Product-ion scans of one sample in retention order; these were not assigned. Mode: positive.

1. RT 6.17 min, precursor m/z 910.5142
mass_to_charge: 126.0549, intensity: 3
mass_to_charge: 131.0778, intensity: 4
mass_to_charge: 163.0574, intensity: 3
mass_to_charge: 218.1019, intensity: 3
mass_to_charge: 233.0979, intensity: 3
mass_to_charge: 240.1385, intensity: 4
mass_to_charge: 241.0915, intensity: 3
mass_to_charge: 254.1913, intensity: 3
mass_to_charge: 259.9070, intensity: 3
mass_to_charge: 260.1187, intensity: 4
mass_to_charge: 265.1615, intensity: 3
mass_to_charge: 291.1293, intensity: 3
mass_to_charge: 293.1378, intensity: 3
mass_to_charge: 396.1427, intensity: 4
mass_to_charge: 396.3050, intensity: 3
mass_to_charge: 404.1731, intensity: 3
mass_to_charge: 416.1648, intensity: 3
mass_to_charge: 442.3078, intensity: 5
mass_to_charge: 476.1811, intensity: 4
mass_to_charge: 477.1535, intensity: 3
mass_to_charge: 485.7087, intensity: 3
mass_to_charge: 520.1044, intensity: 4
mass_to_charge: 536.2023, intensity: 3
mass_to_charge: 542.2137, intensity: 4
mass_to_charge: 550.9529, intensity: 3
mass_to_charge: 608.2391, intensity: 3
mass_to_charge: 647.7320, intensity: 8
mass_to_charge: 675.3259, intensity: 3
mass_to_charge: 741.8542, intensity: 4
mass_to_charge: 752.7851, intensity: 3
mass_to_charge: 833.8115, intensity: 4
mass_to_charge: 846.2361, intensity: 3
mass_to_charge: 867.1402, intensity: 4
mass_to_charge: 907.6337, intensity: 3
mass_to_charge: 908.5027, intensity: 4
mass_to_charge: 910.5153, intensity: 100

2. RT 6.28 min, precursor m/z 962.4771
mass_to_charge: 85.0275, intensity: 12
mass_to_charge: 95.0897, intensity: 12
mass_to_charge: 97.0285, intensity: 14
mass_to_charge: 116.0678, intensity: 9
mass_to_charge: 124.1114, intensity: 10
mass_to_charge: 126.0528, intensity: 9
mass_to_charge: 127.0344, intensity: 14
mass_to_charge: 136.0807, intensity: 11
mass_to_charge: 139.0353, intensity: 12
mass_to_charge: 145.0486, intensity: 45
mass_to_charge: 146.0498, intensity: 9
mass_to_charge: 163.0614, intensity: 100
mass_to_charge: 165.1334, intensity: 10
mass_to_charge: 166.1672, intensity: 9
mass_to_charge: 179.1462, intensity: 12
mass_to_charge: 253.0642, intensity: 9
mass_to_charge: 271.0529, intensity: 8
mass_to_charge: 279.2315, intensity: 41
mass_to_charge: 280.2337, intensity: 13
mass_to_charge: 281.2488, intensity: 9
mass_to_charge: 283.2048, intensity: 10
mass_to_charge: 289.0299, intensity: 9
mass_to_charge: 289.0927, intensity: 11
mass_to_charge: 289.2666, intensity: 8
mass_to_charge: 299.2546, intensity: 10
mass_to_charge: 313.2258, intensity: 9
mass_to_charge: 325.1104, intensity: 62
mass_to_charge: 326.1178, intensity: 9
mass_to_charge: 419.1600, intensity: 10
mass_to_charge: 460.2844, intensity: 9
mass_to_charge: 739.9606, intensity: 9
mass_to_charge: 807.0059, intensity: 8
mass_to_charge: 808.2716, intensity: 15
mass_to_charge: 810.7042, intensity: 12
mass_to_charge: 825.4163, intensity: 10
mass_to_charge: 960.4891, intensity: 9

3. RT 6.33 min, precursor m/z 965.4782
mass_to_charge: 81.0685, intensity: 12
mass_to_charge: 85.0326, intensity: 23
mass_to_charge: 95.0895, intensity: 10
mass_to_charge: 97.1336, intensity: 11
mass_to_charge: 109.0284, intensity: 11
mass_to_charge: 125.1281, intensity: 8
mass_to_charge: 127.0378, intensity: 16
mass_to_charge: 139.1206, intensity: 9
mass_to_charge: 139.1550, intensity: 10
mass_to_charge: 145.0488, intensity: 78
mass_to_charge: 155.1099, intensity: 19
mass_to_charge: 160.1030, intensity: 12
mass_to_charge: 163.0592, intensity: 81
mass_to_charge: 164.0645, intensity: 27
mass_to_charge: 179.1421, intensity: 15
mass_to_charge: 183.1384, intensity: 15
mass_to_charge: 185.0907, intensity: 9
mass_to_charge: 193.1641, intensity: 9
mass_to_charge: 199.1663, intensity: 9
mass_to_charge: 205.1568, intensity: 9
mass_to_charge: 211.1695, intensity: 10
mass_to_charge: 214.1124, intensity: 10
mass_to_charge: 245.2212, intensity: 15
mass_to_charge: 263.2374, intensity: 29
mass_to_charge: 279.2383, intensity: 9
mass_to_charge: 280.2359, intensity: 20
mass_to_charge: 281.2479, intensity: 100
mass_to_charge: 282.2521, intensity: 28
mass_to_charge: 289.0918, intensity: 12
mass_to_charge: 299.2572, intensity: 46
mass_to_charge: 300.2643, intensity: 19
mass_to_charge: 317.2639, intensity: 17
mass_to_charge: 325.1110, intensity: 38
mass_to_charge: 326.1179, intensity: 10
mass_to_charge: 327.1158, intensity: 9
mass_to_charge: 689.2431, intensity: 12

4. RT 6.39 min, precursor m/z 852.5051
mass_to_charge: 120.0821, intensity: 10
mass_to_charge: 135.0920, intensity: 14
mass_to_charge: 190.0878, intensity: 8
mass_to_charge: 204.1071, intensity: 11
mass_to_charge: 249.0945, intensity: 8
mass_to_charge: 253.1908, intensity: 8
mass_to_charge: 267.1502, intensity: 13
mass_to_charge: 271.0628, intensity: 14
mass_to_charge: 314.1626, intensity: 11
mass_to_charge: 320.1348, intensity: 12
mass_to_charge: 325.1397, intensity: 8
mass_to_charge: 333.1917, intensity: 10
mass_to_charge: 362.0225, intensity: 8
mass_to_charge: 385.0422, intensity: 9
mass_to_charge: 385.6745, intensity: 9
mass_to_charge: 428.2212, intensity: 11
mass_to_charge: 567.9825, intensity: 9
mass_to_charge: 569.2390, intensity: 12
mass_to_charge: 577.5090, intensity: 8
mass_to_charge: 650.2366, intensity: 9
mass_to_charge: 663.3305, intensity: 8
mass_to_charge: 712.9411, intensity: 8
mass_to_charge: 744.3482, intensity: 9
mass_to_charge: 744.9885, intensity: 8
mass_to_charge: 747.2913, intensity: 9
mass_to_charge: 760.2946, intensity: 9
mass_to_charge: 774.1347, intensity: 10
mass_to_charge: 783.3677, intensity: 9
mass_to_charge: 800.5626, intensity: 9
mass_to_charge: 802.7526, intensity: 9
mass_to_charge: 808.7974, intensity: 10
mass_to_charge: 813.2935, intensity: 9
mass_to_charge: 838.3369, intensity: 8
mass_to_charge: 844.1616, intensity: 9
mass_to_charge: 850.3311, intensity: 11
mass_to_charge: 852.5089, intensity: 100

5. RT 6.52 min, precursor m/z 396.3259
mass_to_charge: 98.0922, intensity: 4
mass_to_charge: 112.9931, intensity: 3
mass_to_charge: 122.0951, intensity: 4
mass_to_charge: 124.9947, intensity: 3
mass_to_charge: 131.0052, intensity: 4
mass_to_charge: 131.9833, intensity: 4
mass_to_charge: 136.0784, intensity: 3
mass_to_charge: 148.0826, intensity: 3
mass_to_charge: 157.0184, intensity: 5
mass_to_charge: 158.8951, intensity: 3
mass_to_charge: 165.1056, intensity: 3
mass_to_charge: 172.0600, intensity: 4
mass_to_charge: 175.0067, intensity: 4
mass_to_charge: 179.0756, intensity: 3
mass_to_charge: 184.9980, intensity: 3
mass_to_charge: 191.0211, intensity: 3
mass_to_charge: 192.0640, intensity: 3
mass_to_charge: 204.0646, intensity: 4
mass_to_charge: 213.1214, intensity: 4
mass_to_charge: 230.0754, intensity: 3
mass_to_charge: 233.0345, intensity: 4
mass_to_charge: 235.1427, intensity: 3
mass_to_charge: 239.0585, intensity: 3
mass_to_charge: 254.0998, intensity: 3
mass_to_charge: 254.9372, intensity: 4
mass_to_charge: 271.0612, intensity: 4
mass_to_charge: 278.1915, intensity: 3
mass_to_charge: 284.1628, intensity: 3
mass_to_charge: 294.1740, intensity: 3
mass_to_charge: 334.0703, intensity: 3
mass_to_charge: 353.9981, intensity: 4
mass_to_charge: 354.9190, intensity: 3
mass_to_charge: 371.9564, intensity: 4
mass_to_charge: 380.2894, intensity: 3
mass_to_charge: 394.4671, intensity: 3
mass_to_charge: 396.3253, intensity: 100

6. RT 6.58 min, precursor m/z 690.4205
mass_to_charge: 87.0434, intensity: 10
mass_to_charge: 115.1059, intensity: 5
mass_to_charge: 124.0340, intensity: 5
mass_to_charge: 131.0006, intensity: 5
mass_to_charge: 136.0738, intensity: 6
mass_to_charge: 142.0218, intensity: 6
mass_to_charge: 169.0892, intensity: 5
mass_to_charge: 184.1586, intensity: 5
mass_to_charge: 188.9546, intensity: 6
mass_to_charge: 197.0338, intensity: 5
mass_to_charge: 215.9668, intensity: 5
mass_to_charge: 238.1126, intensity: 6
mass_to_charge: 267.1049, intensity: 6
mass_to_charge: 356.9071, intensity: 5
mass_to_charge: 357.1288, intensity: 5
mass_to_charge: 362.1778, intensity: 6
mass_to_charge: 364.9833, intensity: 6
mass_to_charge: 366.8623, intensity: 6
mass_to_charge: 380.3336, intensity: 21
mass_to_charge: 384.0325, intensity: 5
mass_to_charge: 390.2804, intensity: 6
mass_to_charge: 393.1374, intensity: 5
mass_to_charge: 398.1840, intensity: 9
mass_to_charge: 409.3145, intensity: 8
mass_to_charge: 416.9771, intensity: 6
mass_to_charge: 425.2394, intensity: 7
mass_to_charge: 426.6757, intensity: 6
mass_to_charge: 441.0255, intensity: 5
mass_to_charge: 535.6921, intensity: 5
mass_to_charge: 539.9957, intensity: 7
mass_to_charge: 598.9731, intensity: 6
mass_to_charge: 622.0225, intensity: 11
mass_to_charge: 623.0139, intensity: 6
mass_to_charge: 657.8168, intensity: 5
mass_to_charge: 659.0413, intensity: 5
mass_to_charge: 690.4177, intensity: 100

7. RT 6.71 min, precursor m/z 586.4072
mass_to_charge: 97.0729, intensity: 9
mass_to_charge: 117.9585, intensity: 8
mass_to_charge: 141.0165, intensity: 9
mass_to_charge: 156.9512, intensity: 10
mass_to_charge: 163.0373, intensity: 8
mass_to_charge: 164.9189, intensity: 7
mass_to_charge: 199.9725, intensity: 8
mass_to_charge: 204.1782, intensity: 7
mass_to_charge: 246.1816, intensity: 7
mass_to_charge: 253.0676, intensity: 9
mass_to_charge: 259.1227, intensity: 7
mass_to_charge: 292.2163, intensity: 7
mass_to_charge: 312.7793, intensity: 8
mass_to_charge: 314.0148, intensity: 7
mass_to_charge: 315.1186, intensity: 8
mass_to_charge: 320.1363, intensity: 9
mass_to_charge: 330.8040, intensity: 8
mass_to_charge: 332.8867, intensity: 12
mass_to_charge: 332.9592, intensity: 7
mass_to_charge: 335.0123, intensity: 8
mass_to_charge: 339.8957, intensity: 9
mass_to_charge: 356.3176, intensity: 7
mass_to_charge: 358.8405, intensity: 8
mass_to_charge: 379.2200, intensity: 7
mass_to_charge: 382.3317, intensity: 7
mass_to_charge: 411.9133, intensity: 8
mass_to_charge: 419.8648, intensity: 7
mass_to_charge: 420.4924, intensity: 8
mass_to_charge: 454.5566, intensity: 10
mass_to_charge: 468.7396, intensity: 7
mass_to_charge: 507.0067, intensity: 8
mass_to_charge: 513.1815, intensity: 8
mass_to_charge: 558.0263, intensity: 9
mass_to_charge: 562.7068, intensity: 7
mass_to_charge: 574.9701, intensity: 8
mass_to_charge: 586.4074, intensity: 100

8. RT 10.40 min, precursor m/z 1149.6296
mass_to_charge: 89.9634, intensity: 15
mass_to_charge: 91.0359, intensity: 15
mass_to_charge: 146.0522, intensity: 9
mass_to_charge: 175.0593, intensity: 15
mass_to_charge: 176.0657, intensity: 10
mass_to_charge: 185.0421, intensity: 10
mass_to_charge: 261.0340, intensity: 23
mass_to_charge: 272.2639, intensity: 11
mass_to_charge: 277.1015, intensity: 9
mass_to_charge: 355.1513, intensity: 13
mass_to_charge: 384.1806, intensity: 10
mass_to_charge: 407.0489, intensity: 11
mass_to_charge: 409.0531, intensity: 12
mass_to_charge: 426.1625, intensity: 11
mass_to_charge: 445.1356, intensity: 10
mass_to_charge: 473.9802, intensity: 10
mass_to_charge: 484.1725, intensity: 10
mass_to_charge: 552.5001, intensity: 100
mass_to_charge: 553.4937, intensity: 51
mass_to_charge: 554.5063, intensity: 16
mass_to_charge: 574.5029, intensity: 9
mass_to_charge: 599.1434, intensity: 16
mass_to_charge: 629.5436, intensity: 10
mass_to_charge: 648.2289, intensity: 11
mass_to_charge: 651.6353, intensity: 21
mass_to_charge: 662.6536, intensity: 10
mass_to_charge: 664.6364, intensity: 16
mass_to_charge: 665.6210, intensity: 10
mass_to_charge: 678.6558, intensity: 10
mass_to_charge: 686.5964, intensity: 11
mass_to_charge: 728.5775, intensity: 10
mass_to_charge: 925.8280, intensity: 9
mass_to_charge: 1004.6736, intensity: 16
mass_to_charge: 1048.2445, intensity: 9
mass_to_charge: 1078.3998, intensity: 13
mass_to_charge: 1149.6384, intensity: 23

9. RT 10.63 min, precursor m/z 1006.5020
mass_to_charge: 93.0637, intensity: 14
mass_to_charge: 97.0474, intensity: 10
mass_to_charge: 107.0865, intensity: 17
mass_to_charge: 115.0376, intensity: 13
mass_to_charge: 127.0370, intensity: 11
mass_to_charge: 133.0521, intensity: 31
mass_to_charge: 144.0613, intensity: 16
mass_to_charge: 145.0494, intensity: 18
mass_to_charge: 157.0582, intensity: 11
mass_to_charge: 162.0719, intensity: 39
mass_to_charge: 163.0602, intensity: 21
mass_to_charge: 163.0808, intensity: 13
mass_to_charge: 168.1493, intensity: 12
mass_to_charge: 228.1252, intensity: 11
mass_to_charge: 261.0392, intensity: 10
mass_to_charge: 270.1093, intensity: 13
mass_to_charge: 280.2604, intensity: 17
mass_to_charge: 298.2770, intensity: 15
mass_to_charge: 324.1306, intensity: 37
mass_to_charge: 325.1202, intensity: 12
mass_to_charge: 486.1808, intensity: 35
mass_to_charge: 487.1807, intensity: 14
mass_to_charge: 571.9510, intensity: 13
mass_to_charge: 598.1553, intensity: 23
mass_to_charge: 618.2142, intensity: 10
mass_to_charge: 634.6323, intensity: 12
mass_to_charge: 646.6232, intensity: 17
mass_to_charge: 651.6909, intensity: 12
mass_to_charge: 664.6214, intensity: 100
mass_to_charge: 665.6279, intensity: 41
mass_to_charge: 676.6086, intensity: 11
mass_to_charge: 712.3814, intensity: 11
mass_to_charge: 760.1782, intensity: 14
mass_to_charge: 761.2290, intensity: 15
mass_to_charge: 795.4458, intensity: 11
mass_to_charge: 922.2428, intensity: 43

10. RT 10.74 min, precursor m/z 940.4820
mass_to_charge: 134.0443, intensity: 12
mass_to_charge: 144.0658, intensity: 25
mass_to_charge: 145.0495, intensity: 12
mass_to_charge: 145.0830, intensity: 11
mass_to_charge: 162.0754, intensity: 50
mass_to_charge: 163.0814, intensity: 23
mass_to_charge: 173.0158, intensity: 10
mass_to_charge: 177.0696, intensity: 11
mass_to_charge: 204.0909, intensity: 11
mass_to_charge: 261.0381, intensity: 24
mass_to_charge: 263.2356, intensity: 16
mass_to_charge: 273.3278, intensity: 10
mass_to_charge: 294.1220, intensity: 12
mass_to_charge: 298.2759, intensity: 15
mass_to_charge: 299.2668, intensity: 11
mass_to_charge: 306.1155, intensity: 14
mass_to_charge: 324.1258, intensity: 67
mass_to_charge: 383.0472, intensity: 10
mass_to_charge: 384.3831, intensity: 11
mass_to_charge: 427.3946, intensity: 11
mass_to_charge: 456.1857, intensity: 11
mass_to_charge: 469.1958, intensity: 12
mass_to_charge: 486.1880, intensity: 45
mass_to_charge: 487.1921, intensity: 15
mass_to_charge: 501.1451, intensity: 12
mass_to_charge: 597.4778, intensity: 11
mass_to_charge: 646.6265, intensity: 12
mass_to_charge: 664.6194, intensity: 100
mass_to_charge: 665.6201, intensity: 56
mass_to_charge: 666.6391, intensity: 32
mass_to_charge: 712.3997, intensity: 13
mass_to_charge: 734.2979, intensity: 11
mass_to_charge: 759.5602, intensity: 11
mass_to_charge: 760.1835, intensity: 31
mass_to_charge: 922.2483, intensity: 22
mass_to_charge: 923.2126, intensity: 16

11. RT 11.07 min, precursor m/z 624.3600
mass_to_charge: 331.9557, intensity: 4
mass_to_charge: 477.9877, intensity: 7
mass_to_charge: 540.0059, intensity: 19
mass_to_charge: 558.0170, intensity: 8
mass_to_charge: 622.0287, intensity: 100

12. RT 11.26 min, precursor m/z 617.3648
mass_to_charge: 81.0291, intensity: 30
mass_to_charge: 108.0848, intensity: 52
mass_to_charge: 118.0881, intensity: 48
mass_to_charge: 125.9904, intensity: 38
mass_to_charge: 135.1222, intensity: 40
mass_to_charge: 144.0694, intensity: 30
mass_to_charge: 145.0519, intensity: 36
mass_to_charge: 156.9537, intensity: 39
mass_to_charge: 156.9836, intensity: 37
mass_to_charge: 162.0720, intensity: 100
mass_to_charge: 177.1147, intensity: 29
mass_to_charge: 184.8922, intensity: 36
mass_to_charge: 200.1075, intensity: 37
mass_to_charge: 248.2116, intensity: 31
mass_to_charge: 261.0358, intensity: 79
mass_to_charge: 262.2568, intensity: 56
mass_to_charge: 267.9179, intensity: 29
mass_to_charge: 269.9101, intensity: 35
mass_to_charge: 280.2669, intensity: 42
mass_to_charge: 282.2789, intensity: 50
mass_to_charge: 289.9484, intensity: 43
mass_to_charge: 298.2816, intensity: 47
mass_to_charge: 311.9394, intensity: 30
mass_to_charge: 333.0064, intensity: 30
mass_to_charge: 349.9597, intensity: 32
mass_to_charge: 352.0480, intensity: 50
mass_to_charge: 354.9468, intensity: 33
mass_to_charge: 373.1193, intensity: 30
mass_to_charge: 413.9748, intensity: 40
mass_to_charge: 455.9870, intensity: 75
mass_to_charge: 475.9956, intensity: 46
mass_to_charge: 477.9912, intensity: 61
mass_to_charge: 540.0073, intensity: 65
mass_to_charge: 558.0209, intensity: 65
mass_to_charge: 598.1316, intensity: 40
mass_to_charge: 615.2429, intensity: 30

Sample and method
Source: Solanum tuberosum
Acquired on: maXis Impact
Study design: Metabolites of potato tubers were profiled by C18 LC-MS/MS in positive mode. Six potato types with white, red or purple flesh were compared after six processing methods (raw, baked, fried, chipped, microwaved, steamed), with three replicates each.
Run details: strain: All Red; method: C18 reversed-phase, positive polarity, maXis Impact; flesh color: Red; material: potato tuber; treatment: Chips
Dataset: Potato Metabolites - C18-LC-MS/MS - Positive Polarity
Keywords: Potato metabolites
